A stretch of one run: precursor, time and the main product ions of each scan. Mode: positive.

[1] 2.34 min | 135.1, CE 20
m/e                   relative abundance
73.1                  1.00

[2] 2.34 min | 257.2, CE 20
m/e                   relative abundance
67.1                  0.67
69.1                  0.83
81.1                  0.69
83.1                  0.62
95.1                  1.00
97.1                  0.83
205.1                 0.77
223.1                 0.67
241.2                 0.77
257.2                 0.86

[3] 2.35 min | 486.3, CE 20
m/e                   relative abundance
89.1                  1.00
101.1                 0.15
103.0                 0.32
103.1                 0.54
117.1                 0.30
133.1                 0.67
147.1                 0.38
469.3                 0.18
471.3                 0.46
486.3                 0.43

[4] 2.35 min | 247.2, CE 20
m/e                   relative abundance
69.1                  1.00
93.1                  0.47
95.1                  0.35
143.1                 0.54
211.1                 0.35
229.1                 0.40

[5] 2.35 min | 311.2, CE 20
m/e                   relative abundance
89.1                  0.65
91.1                  0.33
101.1                 0.59
103.1                 1.00
109.1                 0.35
115.1                 0.29
117.1                 0.47
133.1                 0.27
292.2                 0.29
295.2                 0.60

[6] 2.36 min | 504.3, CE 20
m/e                   relative abundance
89.1                  1.00
103.0                 0.12
103.1                 0.34
133.1                 0.59
147.1                 0.25
177.1                 0.14
485.3                 0.19
487.3                 0.27
502.4                 0.31
504.3                 0.63

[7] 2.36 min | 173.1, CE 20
m/e                   relative abundance
67.1                  0.82
109.1                 1.00

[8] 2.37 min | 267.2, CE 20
m/e                   relative abundance
89.1                  1.00
97.1                  0.13
99.0                  0.33
101.1                 0.41
103.1                 0.23
115.1                 0.18
117.1                 0.65
133.1                 0.41
175.1                 0.12
251.2                 0.18

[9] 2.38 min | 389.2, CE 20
m/e                   relative abundance
69.1                  0.16
89.1                  0.23
171.1                 0.18
187.1                 0.24
229.1                 1.00
243.2                 0.26
257.2                 0.78
357.2                 0.23
370.3                 0.18
376.3                 0.54

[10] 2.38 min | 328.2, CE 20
m/e                   relative abundance
87.0                  0.04
89.1                  1.00
103.1                 0.20
133.1                 0.50
147.1                 0.21
177.1                 0.12
191.1                 0.08
253.2                 0.06
311.2                 0.55
312.2                 0.11

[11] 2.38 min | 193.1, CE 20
m/e                   relative abundance
79.1                  1.00

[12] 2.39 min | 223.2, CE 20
m/e                   relative abundance
67.1                  0.24
73.1                  0.20
89.1                  1.00
93.1                  0.29
101.1                 0.41
103.1                 0.31
105.1                 0.20

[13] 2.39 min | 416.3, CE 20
m/e                   relative abundance
89.1                  1.00
103.1                 0.20
133.1                 0.58
147.1                 0.19
215.1                 0.17
257.2                 0.79
385.2                 0.33
399.3                 0.70
400.3                 0.17
416.3                 0.41

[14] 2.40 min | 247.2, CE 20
m/e                   relative abundance
69.1                  1.00
93.1                  0.28
97.1                  0.30
115.1                 0.31
122.1                 0.25
125.1                 0.45
143.1                 0.64
229.1                 0.35

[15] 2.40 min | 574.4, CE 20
m/e                   relative abundance
89.1                  0.60
101.1                 0.10
103.0                 0.37
103.1                 0.35
117.1                 0.52
133.1                 0.46
147.1                 0.23
177.1                 0.17
557.4                 0.14
574.4                 1.00

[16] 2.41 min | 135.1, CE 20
m/e                   relative abundance
73.1                  1.00

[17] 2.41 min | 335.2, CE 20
m/e                   relative abundance
69.1                  0.70
81.0                  0.63
93.1                  0.54
107.1                 0.44
121.1                 1.00
151.1                 0.93
299.2                 0.52
317.2                 0.86
319.2                 0.45
335.2                 1.00

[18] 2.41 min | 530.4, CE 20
m/e                   relative abundance
87.0                  0.19
89.1                  1.00
103.0                 0.59
103.1                 0.52
117.1                 0.92
133.1                 0.65
147.1                 0.37
513.3                 0.29
515.4                 0.19
530.4                 1.00

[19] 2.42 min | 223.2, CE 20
m/e                   relative abundance
67.1                  0.08
73.1                  0.10
81.1                  0.11
87.0                  0.11
89.1                  1.00
93.1                  0.08
101.1                 0.16
103.1                 0.33
105.1                 0.08
147.1                 0.09

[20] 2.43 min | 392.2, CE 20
m/e                   relative abundance
69.1                  0.10
187.1                 0.25
215.1                 0.10
229.1                 0.81
230.2                 0.13
243.2                 0.21
257.2                 0.51
357.2                 0.22
376.3                 1.00
377.3                 0.27

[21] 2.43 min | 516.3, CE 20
m/e                   relative abundance
89.1                  1.00
103.0                 0.71
103.1                 0.56
117.1                 0.87
133.1                 0.74
147.1                 0.30
177.1                 0.22
464.3                 0.27
499.3                 0.49
516.3                 0.96

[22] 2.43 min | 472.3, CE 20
m/e                   relative abundance
89.1                  1.00
103.0                 0.66
103.1                 0.48
117.1                 0.75
131.1                 0.13
133.1                 0.62
147.1                 0.28
455.3                 0.42
457.3                 0.37
472.3                 0.61

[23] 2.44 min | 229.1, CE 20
m/e                   relative abundance
67.1                  0.43
69.1                  0.39
81.1                  0.56
83.1                  0.43
93.1                  0.18
95.1                  1.00
97.1                  0.30
106.1                 0.15
109.1                 0.64
175.2                 0.21

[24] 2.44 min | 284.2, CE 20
m/e                   relative abundance
87.0                  0.07
89.1                  1.00
90.1                  0.05
103.1                 0.31
133.1                 0.56
147.1                 0.27
165.1                 0.05
191.1                 0.08
209.1                 0.06
267.2                 0.41

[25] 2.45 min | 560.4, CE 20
m/e                   relative abundance
89.1                  0.67
101.1                 0.11
103.0                 0.62
103.1                 0.27
117.1                 0.52
133.1                 0.43
147.1                 0.22
177.1                 0.19
543.3                 0.14
560.4                 1.00

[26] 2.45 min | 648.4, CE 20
m/e                   relative abundance
89.1                  0.97
103.0                 0.56
103.1                 0.50
117.1                 0.34
133.1                 0.73
147.1                 0.46
177.1                 0.28
646.5                 0.27
646.5                 0.28
648.4                 1.00

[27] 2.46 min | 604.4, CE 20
m/e                   relative abundance
89.1                  0.58
103.0                 0.58
103.1                 0.32
117.1                 0.46
133.1                 0.49
147.1                 0.26
177.1                 0.17
587.4                 0.10
602.4                 0.15
604.4                 1.00

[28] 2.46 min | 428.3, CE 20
m/e                   relative abundance
89.1                  1.00
103.0                 0.53
103.1                 0.32
117.1                 0.79
131.1                 0.15
133.1                 0.50
147.1                 0.19
411.3                 0.52
413.3                 0.47
428.3                 0.32

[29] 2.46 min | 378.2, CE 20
m/e                   relative abundance
69.1                  0.06
115.0                 0.08
125.1                 0.06
125.1                 0.09
173.1                 0.23
201.1                 0.09
215.1                 0.16
229.1                 1.00
230.2                 0.14
376.3                 0.06

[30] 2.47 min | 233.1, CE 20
m/e                   relative abundance
69.1                  0.14
83.1                  0.10
88.1                  0.60
101.1                 0.37
106.1                 1.00
111.0                 0.30
113.1                 0.16
129.1                 0.43
147.1                 0.10
171.1                 0.12

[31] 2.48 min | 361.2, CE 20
m/e                   relative abundance
73.0                  0.53
89.1                  0.59
105.0                 0.59
125.1                 0.42
133.1                 0.42
171.1                 0.76
189.1                 1.00
215.1                 0.35
229.1                 0.52
342.2                 0.51

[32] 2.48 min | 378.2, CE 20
m/e                   relative abundance
69.1                  0.07
115.0                 0.08
125.1                 0.08
143.1                 0.08
173.1                 0.21
201.1                 0.10
215.1                 0.23
229.1                 1.00
230.2                 0.12
343.2                 0.07

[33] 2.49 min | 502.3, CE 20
m/e                   relative abundance
89.1                  0.79
103.0                 1.00
103.1                 0.34
117.1                 0.68
133.1                 0.69
147.1                 0.24
177.1                 0.16
485.3                 0.42
487.3                 0.17
502.3                 0.95

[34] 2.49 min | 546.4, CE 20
m/e                   relative abundance
89.1                  0.77
103.0                 0.86
103.1                 0.37
117.1                 0.50
133.1                 0.55
147.1                 0.34
529.3                 0.20
530.2                 0.17
544.4                 0.16
546.4                 1.00

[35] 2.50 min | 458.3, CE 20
m/e                   relative abundance
89.1                  0.63
103.0                 0.78
103.1                 0.29
117.1                 0.55
133.1                 0.42
257.2                 1.00
425.3                 0.31
427.3                 0.70
441.3                 0.42
458.3                 0.32

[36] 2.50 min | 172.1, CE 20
m/e                   relative abundance
67.1                  1.00
95.1                  0.52
109.1                 1.00
155.1                 0.30

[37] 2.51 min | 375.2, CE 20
m/e                   relative abundance
69.1                  0.09
89.1                  0.08
115.0                 0.09
125.1                 0.08
143.1                 0.13
173.1                 0.22
201.1                 0.11
215.1                 0.26
229.1                 1.00
343.2                 0.11

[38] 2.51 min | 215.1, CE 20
m/e                   relative abundance
67.1                  0.35
69.1                  0.38
72.0                  0.38
81.1                  0.53
83.1                  0.24
95.1                  1.00
101.1                 0.36
109.1                 0.21
111.0                 0.26
133.1                 0.27

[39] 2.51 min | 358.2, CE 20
m/e                   relative abundance
89.1                  1.00
93.1                  0.07
103.1                 0.16
107.1                 0.08
133.1                 0.54
147.1                 0.11
177.1                 0.16
229.1                 0.10
341.2                 0.77
342.2                 0.14

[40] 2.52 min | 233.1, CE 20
m/e                   relative abundance
69.1                  0.23
83.1                  0.26
88.1                  0.68
101.1                 0.98
106.1                 0.92
111.0                 0.80
129.1                 1.00
147.1                 0.19
171.1                 0.15
215.1                 0.16

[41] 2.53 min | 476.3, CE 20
m/e                   relative abundance
89.1                  1.00
133.1                 0.69
177.1                 0.18
257.2                 0.60
425.3                 0.19
443.3                 0.28
459.3                 0.62
460.3                 0.13
461.3                 0.14
476.3                 0.86

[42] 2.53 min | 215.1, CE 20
m/e                   relative abundance
67.1                  0.55
69.1                  0.61
72.0                  0.68
81.1                  0.57
95.1                  1.00
101.1                 0.68
109.1                 0.57
111.0                 0.36
170.2                 0.37
198.2                 0.41

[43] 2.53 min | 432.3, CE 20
m/e                   relative abundance
89.1                  1.00
133.1                 0.81
171.1                 0.14
177.1                 0.14
229.1                 0.86
257.2                 0.28
399.2                 0.52
415.3                 0.83
416.3                 0.21
432.3                 0.57

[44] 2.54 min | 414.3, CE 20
m/e                   relative abundance
89.1                  0.64
103.0                 0.88
103.1                 0.29
117.1                 1.00
133.1                 0.42
147.1                 0.14
397.3                 0.79
398.3                 0.13
399.3                 0.36
414.3                 0.20

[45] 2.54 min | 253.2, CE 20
m/e                   relative abundance
89.1                  0.93
101.1                 0.73
102.1                 0.41
103.1                 0.64
111.0                 0.40
112.1                 0.42
129.1                 0.45
130.1                 1.00
133.1                 0.55
216.1                 0.46

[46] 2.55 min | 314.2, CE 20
m/e                   relative abundance
87.0                  0.10
89.1                  1.00
103.1                 0.14
133.1                 0.61
147.1                 0.11
177.1                 0.12
239.2                 0.07
269.1                 0.07
297.2                 0.52
298.2                 0.12

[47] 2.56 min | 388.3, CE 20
m/e                   relative abundance
89.1                  0.99
133.1                 0.56
177.1                 0.18
229.1                 0.14
257.2                 0.19
323.2                 0.08
369.3                 0.09
371.2                 1.00
372.2                 0.16
388.3                 0.27

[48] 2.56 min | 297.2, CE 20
m/e                   relative abundance
89.1                  1.00
101.1                 0.52
103.0                 0.44
103.1                 0.44
116.1                 0.67
133.1                 0.55
281.2                 0.32

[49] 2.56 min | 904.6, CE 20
m/e                   relative abundance
89.1                  0.06
625.5                 0.11
626.5                 0.05
627.5                 1.00
628.5                 0.48
629.6                 0.20
630.6                 0.07
887.6                 0.13
888.6                 0.08
904.6                 0.06

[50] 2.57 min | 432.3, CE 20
m/e                   relative abundance
89.1                  1.00
119.1                 0.09
133.1                 0.73
177.1                 0.19
229.1                 0.45
257.2                 0.14
399.2                 0.29
415.3                 0.98
416.3                 0.18
432.3                 0.69

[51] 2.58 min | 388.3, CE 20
m/e                   relative abundance
87.0                  0.06
89.1                  0.93
133.1                 0.57
177.1                 0.18
229.1                 0.09
257.2                 0.10
369.3                 0.05
371.2                 1.00
372.2                 0.16
388.3                 0.24

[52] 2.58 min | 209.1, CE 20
m/e                   relative abundance
89.1                  1.00
110.1                 0.44
133.1                 0.33

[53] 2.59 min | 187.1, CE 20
m/e                   relative abundance
67.1                  0.81
81.1                  0.86
95.1                  1.00
123.1                 0.92

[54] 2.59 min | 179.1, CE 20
m/e                   relative abundance
177.1                 1.00

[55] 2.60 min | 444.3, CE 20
m/e                   relative abundance
89.1                  0.66
103.0                 1.00
103.1                 0.21
117.1                 0.41
133.1                 0.43
257.2                 0.51
413.3                 0.20
427.3                 0.63
429.3                 0.18
444.3                 0.49

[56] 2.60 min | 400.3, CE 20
m/e                   relative abundance
89.1                  0.74
103.0                 1.00
103.1                 0.21
117.1                 0.49
133.1                 0.36
147.1                 0.18
383.2                 0.58
384.2                 0.14
385.2                 0.30
400.3                 0.19

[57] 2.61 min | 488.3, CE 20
m/e                   relative abundance
89.1                  0.72
103.0                 1.00
103.1                 0.31
117.1                 0.41
133.1                 0.61
147.1                 0.20
147.1                 0.22
177.1                 0.17
471.3                 0.43
488.3                 0.94

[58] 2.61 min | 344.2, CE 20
m/e                   relative abundance
89.1                  1.00
103.1                 0.05
133.1                 0.62
134.1                 0.05
147.1                 0.05
177.1                 0.15
325.2                 0.06
327.2                 0.87
328.2                 0.12
344.2                 0.07

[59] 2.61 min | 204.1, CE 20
m/e                   relative abundance
67.1                  0.10
79.1                  0.22
81.1                  0.32
95.1                  0.78
105.1                 0.16
123.1                 1.00
141.1                 0.23
151.1                 0.26
169.1                 0.24
187.1                 0.23

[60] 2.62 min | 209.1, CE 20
m/e                   relative abundance
87.0                  0.07
89.1                  1.00
103.1                 0.09
110.1                 0.09
117.1                 0.17
133.1                 0.17
177.1                 0.09

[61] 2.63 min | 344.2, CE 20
m/e                   relative abundance
87.0                  0.04
89.1                  1.00
90.1                  0.05
133.1                 0.58
134.1                 0.04
177.1                 0.17
325.2                 0.04
327.2                 0.95
328.2                 0.16
344.2                 0.08

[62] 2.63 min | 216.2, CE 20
m/e                   relative abundance
69.1                  0.36
72.0                  0.99
83.1                  0.26
95.1                  0.34
97.1                  0.19
107.1                 0.22
153.1                 0.17
163.2                 0.18
170.2                 0.30
198.2                 1.00

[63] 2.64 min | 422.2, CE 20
m/e                   relative abundance
125.1                 0.18
153.1                 0.14
171.1                 0.26
215.1                 0.14
257.2                 0.99
258.2                 0.15
369.2                 0.36
385.2                 0.31
387.2                 1.00
388.2                 0.19

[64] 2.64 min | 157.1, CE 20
m/e                   relative abundance
67.1                  0.66
93.1                  0.71
95.1                  1.00
97.1                  0.70

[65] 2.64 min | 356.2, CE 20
m/e                   relative abundance
89.1                  0.51
103.0                 1.00
103.1                 0.26
117.1                 0.71
133.1                 0.30
147.1                 0.14
161.1                 0.11
339.2                 0.51
340.2                 0.12
341.2                 0.38

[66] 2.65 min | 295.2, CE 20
m/e                   relative abundance
103.0                 1.00

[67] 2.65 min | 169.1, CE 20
m/e                   relative abundance
67.1                  0.53
69.0                  0.60
81.1                  0.60
88.0                  1.00
95.1                  0.54
125.1                 0.47

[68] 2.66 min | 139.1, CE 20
m/e                   relative abundance
81.1                  0.57
93.1                  0.43
95.1                  0.43
95.1                  0.41
97.1                  1.00

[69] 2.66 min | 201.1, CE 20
m/e                   relative abundance
69.1                  0.28
79.1                  0.25
81.1                  0.40
95.1                  0.86
97.1                  0.21
123.1                 1.00
141.1                 0.31
151.1                 0.25
169.1                 0.20
187.1                 0.30

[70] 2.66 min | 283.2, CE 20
m/e                   relative abundance
89.1                  1.00
103.1                 0.30
131.1                 0.23
133.1                 0.57
267.2                 0.24

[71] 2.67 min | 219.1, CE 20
m/e                   relative abundance
69.1                  0.95
87.0                  0.85
87.1                  0.39
95.1                  0.31
97.1                  0.51
115.0                 1.00
125.1                 0.66
137.1                 0.37
143.1                 0.51
199.2                 0.45

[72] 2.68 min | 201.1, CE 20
m/e                   relative abundance
67.1                  0.28
69.1                  0.36
79.1                  0.31
81.1                  0.56
95.1                  1.00
97.1                  0.24
123.1                 0.80
125.1                 0.22
141.1                 0.36
187.1                 0.30

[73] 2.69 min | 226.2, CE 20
m/e                   relative abundance
67.1                  0.18
81.1                  0.24
89.1                  1.00
95.1                  0.35
97.1                  0.15
103.1                 0.26
109.1                 0.15
133.1                 0.75
151.1                 0.16
209.1                 0.29

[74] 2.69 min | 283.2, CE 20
m/e                   relative abundance
89.1                  1.00
91.1                  0.24
103.1                 0.32
133.1                 0.75
239.1                 0.41
267.2                 0.24

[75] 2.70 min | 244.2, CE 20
m/e                   relative abundance
69.1                  0.29
72.1                  0.28
81.1                  0.33
83.1                  0.39
95.1                  0.35
97.1                  0.24
97.1                  0.28
107.1                 0.19
224.2                 0.28
226.2                 1.00

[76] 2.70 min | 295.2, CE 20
m/e                   relative abundance
89.1                  0.45
103.0                 1.00
117.1                 0.46

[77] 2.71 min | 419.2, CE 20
m/e                   relative abundance
69.1                  0.15
125.1                 0.14
153.1                 0.12
171.1                 0.25
215.1                 0.17
257.2                 1.00
258.2                 0.14
369.2                 0.34
385.2                 0.33
387.2                 0.87

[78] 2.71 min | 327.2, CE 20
m/e                   relative abundance
89.1                  1.00
91.1                  0.35
101.1                 0.29
117.1                 0.52
133.1                 0.57
299.2                 0.23
311.2                 0.29

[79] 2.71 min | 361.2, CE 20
m/e                   relative abundance
93.1                  0.16
95.1                  0.45
109.1                 0.27
119.1                 0.21
129.1                 0.17
137.1                 0.67
155.1                 1.00
173.1                 0.51
201.1                 0.16
215.1                 0.43

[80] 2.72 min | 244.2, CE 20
m/e                   relative abundance
69.1                  0.24
72.1                  0.21
81.1                  0.21
83.1                  0.29
95.1                  0.24
97.1                  0.20
125.1                 0.22
180.2                 0.27
224.2                 0.22
226.2                 1.00

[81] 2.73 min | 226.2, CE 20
m/e                   relative abundance
67.1                  0.23
69.1                  0.26
81.1                  0.27
83.1                  0.30
89.1                  1.00
93.1                  0.19
95.1                  0.50
97.1                  0.20
103.1                 0.25
133.1                 0.69

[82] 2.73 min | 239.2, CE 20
m/e                   relative abundance
70.1                  0.26
72.1                  0.58
89.1                  0.66
98.1                  0.40
133.1                 0.25
181.1                 0.26
191.1                 0.24
205.1                 0.23
224.2                 1.00
237.1                 0.27

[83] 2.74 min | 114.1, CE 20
m/e                   relative abundance
70.1                  0.48
114.1                 1.00

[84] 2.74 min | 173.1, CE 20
m/e                   relative abundance
67.1                  0.94
69.1                  0.59
109.1                 1.00

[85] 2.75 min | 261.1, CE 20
m/e                   relative abundance
93.1                  0.40
97.1                  0.35
139.1                 1.00
157.1                 0.43

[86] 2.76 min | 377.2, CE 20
m/e                   relative abundance
69.1                  0.28
93.1                  0.32
95.1                  0.41
107.1                 0.58
109.1                 0.63
137.1                 0.79
155.1                 1.00
173.1                 0.89
229.1                 0.89
377.2                 0.33

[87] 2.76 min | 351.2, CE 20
m/e                   relative abundance
67.1                  0.31
69.1                  0.27
81.1                  0.34
95.1                  0.24
119.1                 0.26
121.1                 0.34
201.1                 0.72
315.2                 0.31
333.2                 0.30
351.2                 1.00

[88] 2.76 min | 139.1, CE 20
m/e                   relative abundance
67.1                  1.00

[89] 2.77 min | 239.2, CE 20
m/e                   relative abundance
69.1                  0.07
70.1                  0.08
72.1                  0.24
87.0                  0.08
89.1                  1.00
98.1                  0.16
133.1                 0.39
181.1                 0.21
205.1                 0.11
224.2                 0.33

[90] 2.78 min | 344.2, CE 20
m/e                   relative abundance
89.1                  1.00
90.1                  0.06
103.0                 0.18
117.1                 0.05
133.1                 0.56
177.1                 0.16
221.1                 0.05
327.2                 0.85
328.2                 0.14
344.2                 0.08

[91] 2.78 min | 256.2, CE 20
m/e                   relative abundance
87.0                  0.03
89.1                  1.00
90.1                  0.05
103.0                 0.05
133.1                 0.50
151.1                 0.05
177.1                 0.09
221.1                 0.04
239.2                 0.43
240.2                 0.06

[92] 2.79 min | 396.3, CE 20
m/e                   relative abundance
81.1                  0.77
85.0                  1.00
91.1                  0.70
95.1                  0.98
103.0                 0.75
105.1                 0.67
117.1                 0.84
119.1                 0.65
325.2                 0.70
377.3                 0.88

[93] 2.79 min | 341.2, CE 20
m/e                   relative abundance
89.1                  0.99
93.1                  0.09
103.0                 0.30
109.1                 0.10
117.1                 0.14
133.1                 0.58
177.1                 0.15
325.2                 0.15
327.2                 1.00
341.2                 0.13

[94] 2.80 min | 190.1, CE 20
m/e                   relative abundance
69.1                  0.41
81.1                  0.41
109.1                 0.91
137.1                 1.00
139.1                 0.50
155.1                 0.82

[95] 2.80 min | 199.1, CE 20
m/e                   relative abundance
69.1                  1.00
79.1                  0.54
83.1                  0.56

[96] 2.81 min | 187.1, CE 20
m/e                   relative abundance
81.1                  0.83
83.1                  0.49
95.1                  0.67
101.1                 0.50
105.1                 0.46
109.1                 0.55
111.0                 0.74
123.1                 1.00
137.1                 0.81
151.1                 0.48

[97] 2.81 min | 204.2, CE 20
m/e                   relative abundance
81.1                  0.32
88.1                  0.25
95.1                  0.49
101.1                 0.33
106.1                 0.27
111.0                 0.23
123.1                 1.00
151.1                 0.39
169.1                 0.41
187.1                 0.33

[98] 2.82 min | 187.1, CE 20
m/e                   relative abundance
81.1                  0.53
83.1                  0.36
95.1                  0.40
101.1                 0.63
109.1                 0.46
111.0                 1.00
123.1                 0.71
137.1                 0.65
151.1                 0.53
155.1                 0.50

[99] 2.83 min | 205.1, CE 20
m/e                   relative abundance
81.1                  0.30
83.1                  0.22
95.1                  0.60
101.1                 0.48
106.1                 0.39
111.0                 0.26
123.1                 1.00
151.1                 0.46
169.1                 0.47
187.1                 0.30

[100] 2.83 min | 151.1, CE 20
m/e                   relative abundance
105.1                 1.00
123.1                 1.00

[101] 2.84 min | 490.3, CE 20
m/e                   relative abundance
89.1                  0.69
103.0                 0.96
114.1                 0.18
133.1                 0.56
177.1                 0.29
226.2                 0.21
473.3                 0.53
488.3                 0.26
490.3                 1.00

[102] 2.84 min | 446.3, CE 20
m/e                   relative abundance
87.0                  0.27
89.1                  0.69
103.0                 1.00
133.1                 0.48
243.2                 0.24
257.2                 0.52
413.3                 0.67
427.3                 0.31
429.2                 0.74
446.3                 0.73

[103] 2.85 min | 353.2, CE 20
m/e                   relative abundance
79.1                  0.57
81.1                  1.00
93.1                  0.70
95.1                  0.69
107.1                 0.89
121.1                 0.90
137.1                 0.70
151.1                 0.59
333.2                 0.71
351.2                 0.97

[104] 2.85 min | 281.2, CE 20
m/e                   relative abundance
89.1                  1.00
95.1                  0.69
247.1                 0.84

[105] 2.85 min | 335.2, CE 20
m/e                   relative abundance
67.1                  0.60
81.1                  0.51
93.1                  0.49
105.1                 0.52
241.1                 0.41
255.1                 0.51
283.1                 0.44
301.1                 1.00

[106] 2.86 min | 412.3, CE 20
m/e                   relative abundance
81.0                  0.21
91.1                  0.19
105.1                 0.30
107.1                 0.21
109.1                 0.26
119.1                 0.27
141.1                 1.00
341.2                 0.26
357.3                 0.27
359.2                 0.44

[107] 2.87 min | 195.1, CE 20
m/e                   relative abundance
70.1                  0.08
83.1                  0.07
89.1                  1.00
103.1                 0.06
110.1                 0.11
133.1                 0.13
138.1                 0.27
195.1                 0.46
195.1                 0.06

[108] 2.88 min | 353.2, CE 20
m/e                   relative abundance
67.1                  0.47
81.1                  0.67
87.0                  0.50
107.1                 1.00
109.1                 0.47
115.0                 0.48
121.1                 0.88
151.1                 0.53
333.2                 0.51
351.2                 0.61

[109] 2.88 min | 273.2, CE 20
m/e                   relative abundance
95.1                  0.45
123.1                 1.00
139.1                 0.38
151.1                 0.50
167.1                 0.44
169.1                 0.35

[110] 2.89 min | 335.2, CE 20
m/e                   relative abundance
81.1                  0.54
93.1                  0.49
109.1                 0.54
121.1                 0.55
241.1                 0.54
255.1                 0.99
283.1                 0.72
301.1                 1.00
317.2                 0.50
335.2                 0.56

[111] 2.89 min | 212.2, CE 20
m/e                   relative abundance
89.1                  1.00
90.1                  0.05
97.1                  0.04
107.1                 0.09
133.1                 0.35
151.1                 0.05
177.1                 0.05
195.1                 0.45
196.1                 0.04
212.2                 0.02

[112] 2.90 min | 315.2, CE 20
m/e                   relative abundance
71.1                  0.51
91.1                  0.55
93.1                  0.26
151.1                 0.56
269.1                 0.30
315.1                 0.26
315.2                 1.00

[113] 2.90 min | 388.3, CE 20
m/e                   relative abundance
89.1                  0.47
109.1                 0.33
111.0                 0.31
133.1                 0.33
137.1                 1.00
155.1                 0.95
173.1                 0.49
317.2                 0.41
335.2                 0.63
371.2                 0.42

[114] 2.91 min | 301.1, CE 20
m/e                   relative abundance
89.1                  1.00
113.1                 0.10
133.1                 0.51
177.1                 0.20
255.1                 0.12
283.2                 0.59

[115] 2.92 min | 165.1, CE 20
m/e                   relative abundance
89.1                  1.00

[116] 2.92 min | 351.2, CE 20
m/e                   relative abundance
81.1                  0.50
87.0                  0.93
107.1                 0.92
109.1                 0.74
115.0                 0.58
121.1                 0.97
151.1                 0.73
203.1                 0.47
333.2                 0.67
351.2                 1.00

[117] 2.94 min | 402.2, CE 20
m/e                   relative abundance
87.0                  0.26
89.1                  0.52
103.0                 0.99
133.1                 0.42
147.1                 0.13
177.1                 0.12
257.2                 0.29
385.2                 1.00
386.2                 0.20
402.2                 0.34

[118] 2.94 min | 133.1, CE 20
m/e                   relative abundance
86.1                  1.00

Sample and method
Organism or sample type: Homo sapiens
MS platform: Bruker Impact II QqTOF
Sample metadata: method: HILIC; SeQuant ZIC-pHILIC Column; Bruker Impact II QqTOF; material: serum; clinical group: compensated NAFLD-related cirrhosis; chromatography: HILIC; SeQuant ZIC-pHILIC Column
Dataset: Cirrhosis-related metabolomics study
Accession: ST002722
